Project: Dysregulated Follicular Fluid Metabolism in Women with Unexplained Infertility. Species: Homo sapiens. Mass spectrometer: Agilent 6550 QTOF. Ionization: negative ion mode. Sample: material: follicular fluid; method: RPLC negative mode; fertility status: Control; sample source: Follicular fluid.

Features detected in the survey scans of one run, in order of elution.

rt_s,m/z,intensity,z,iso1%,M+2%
363,282.9811,1.2e3,-,-,-
363,505.0039,1.2e3,-,-,-
363,468.1955,1.1e3,-,-,-
363,445.0060,1.1e3,-,-,-
363,605.1582,1.0e3,-,-,-
363,819.2741,8.9e2,-,-,-
363,594.9831,8.0e2,-,-,-
363,464.0885,7.6e2,-,-,-
363,881.3983,7.0e2,-,-,-
363,455.1236,6.6e2,-,-,-
364,760.3179,2.6e3,-,-,-
364,859.4172,1.8e3,1,51,-
364,505.2553,1.2e3,-,-,-
364,253.1335,1.1e3,-,-,-
364,208.9865,7.2e2,-,-,-
364,182.9867,6.5e2,-,-,-
364,463.1487,6.3e2,-,-,-
364,550.2017,5.8e2,-,-,-
366,477.0438,2.9e3,-,-,-
366,463.2292,1.9e3,-,-,-
366,583.2517,1.5e3,1,50,-
366,354.9931,1.4e3,-,-,-
366,132.8678,1.2e3,-,-,-
366,387.1839,1.0e3,-,-,-
366,521.0213,9.9e2,-,-,-
366,551.2106,9.0e2,-,-,-
366,125.8712,6.9e2,-,-,-
366,253.0807,6.2e2,-,-,-
369,819.4898,3.3e3,1,52,-
369,481.0549,2.7e3,-,-,-
369,381.1774,2.2e3,1,27,-
369,171.1363,1.9e3,-,-,-
369,399.0001,1.3e3,-,-,-
369,338.9969,1.2e3,-,-,-
369,386.1787,1.1e3,-,-,-
369,350.2060,1.0e3,-,-,-
369,596.9868,9.0e2,-,-,-
369,266.1007,8.1e2,-,-,-
369,467.0864,8.0e2,-,-,-
369,720.4553,7.4e2,-,-,-
